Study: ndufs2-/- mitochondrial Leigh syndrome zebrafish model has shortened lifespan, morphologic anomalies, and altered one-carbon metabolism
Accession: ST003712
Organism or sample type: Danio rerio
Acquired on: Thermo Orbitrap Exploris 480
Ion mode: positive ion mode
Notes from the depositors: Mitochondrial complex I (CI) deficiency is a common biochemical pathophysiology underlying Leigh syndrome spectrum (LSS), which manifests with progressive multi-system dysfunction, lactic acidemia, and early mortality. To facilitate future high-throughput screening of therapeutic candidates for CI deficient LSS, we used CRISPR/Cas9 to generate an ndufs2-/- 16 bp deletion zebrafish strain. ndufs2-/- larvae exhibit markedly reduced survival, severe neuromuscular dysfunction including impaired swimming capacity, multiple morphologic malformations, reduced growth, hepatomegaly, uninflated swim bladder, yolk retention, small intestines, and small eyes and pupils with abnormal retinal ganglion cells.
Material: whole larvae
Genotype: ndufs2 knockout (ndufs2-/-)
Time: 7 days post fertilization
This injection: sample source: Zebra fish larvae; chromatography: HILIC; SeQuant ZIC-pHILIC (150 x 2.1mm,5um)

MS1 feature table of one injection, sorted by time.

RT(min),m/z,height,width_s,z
1.67,583.325,2.4e5,11,-
1.69,332.244,1.3e6,9,-
1.69,790.561,7.5e5,11,1
1.69,274.202,6.5e5,7,-
1.69,812.545,5.6e5,14,1
1.69,330.228,5.4e5,13,-
1.69,762.529,5.0e5,11,1
1.69,810.530,4.8e5,14,1
1.69,570.284,4.4e5,10,-
1.69,286.144,4.0e5,10,-
1.69,880.514,3.9e5,9,1
1.69,746.535,3.9e5,14,1
1.69,92.950,2.4e5,9,-
1.69,834.530,2.3e5,9,-
1.69,788.545,2.1e5,16,-
1.69,858.527,2.0e5,11,-
1.72,808.514,7.2e5,13,-
1.72,272.186,4.5e5,9,-
1.72,234.151,4.3e5,19,-
1.72,864.577,2.9e5,16,1
1.72,274.075,2.0e5,10,-
1.72,716.560,1.8e5,17,-
1.74,211.087,8.8e5,19,-
1.74,402.234,3.8e5,10,-
1.74,817.628,2.2e5,46,-
1.74,902.577,2.1e5,17,-
1.74,905.596,1.7e5,12,-
1.74,842.640,1.7e5,44,-
1.77,89.619,1.8e6,23,-
1.77,84.622,1.7e6,36,-
1.77,84.286,5.7e5,23,-
1.77,866.628,2.4e5,23,-
1.77,839.612,2.2e5,39,-
1.77,802.633,1.8e5,17,-
1.77,819.575,1.6e5,17,-
1.77,776.618,1.6e5,20,-
1.77,788.523,1.5e5,66,-
1.77,885.550,1.4e5,13,-
1.77,763.548,1.2e5,57,-
1.79,761.616,3.3e5,19,-
1.79,212.176,3.0e5,114,-
1.79,89.843,2.2e5,20,-
1.79,755.632,1.7e5,16,-
1.79,130.086,1.4e5,31,-
1.79,92.846,1.4e5,59,-
1.79,190.148,1.3e5,50,-
1.79,86.840,1.2e5,26,-
1.79,82.953,1.1e5,17,-
1.79,690.508,1.1e5,17,-
1.79,81.507,1.0e5,27,-
1.81,866.640,1.8e5,50,-
1.81,880.587,1.4e5,11,-
1.84,815.637,3.2e5,21,-
1.84,893.659,2.7e5,53,-
1.84,792.623,2.5e5,54,-
1.84,692.523,2.0e5,19,-
1.84,844.656,2.0e5,50,1
1.84,839.637,1.8e5,19,-
1.84,817.652,1.3e5,10,-
1.84,416.216,1.3e5,17,-
1.84,742.576,1.1e5,21,-
1.84,235.112,8.4e4,13,-
1.86,258.170,3.6e5,23,-
1.86,87.401,1.6e5,24,-
1.86,87.177,1.6e5,47,-
1.89,768.555,1.1e6,23,-
1.89,806.548,3.0e5,20,-
1.89,804.624,2.1e5,19,-
1.89,102.055,1.8e5,29,-
1.89,129.102,1.1e5,23,-
1.91,840.624,2.7e5,43,1
1.91,275.068,1.9e5,19,-
1.91,159.113,1.5e5,33,-
1.91,800.581,1.0e5,13,-
1.93,268.133,1.4e5,29,-
1.93,832.655,1.1e5,23,-
1.93,793.627,1.1e5,39,-
1.93,214.253,8.3e4,17,-
1.96,760.563,5.5e5,19,1
1.96,204.087,1.5e5,82,-
1.96,368.426,9.4e4,40,-
1.98,806.551,2.2e5,23,-
1.98,153.139,1.3e5,59,-
1.98,163.133,1.2e5,27,-
2.00,358.208,1.8e5,19,-
2.00,207.018,1.4e5,24,-
2.00,270.316,9.0e4,24,-
2.03,170.097,8.6e4,17,-
2.08,806.594,1.7e5,11,-
2.10,207.124,1.3e5,29,-
2.15,802.538,1.7e5,140,-
2.15,104.992,9.5e4,21,-
2.15,155.155,9.2e4,16,-
2.17,685.204,8.7e4,14,-
2.17,859.530,8.5e4,16,-
2.22,610.185,1.7e5,173,-
2.22,830.559,1.0e5,9,-
2.22,184.181,9.2e4,19,-
2.24,770.511,3.1e5,53,-
2.24,846.671,2.8e5,46,-
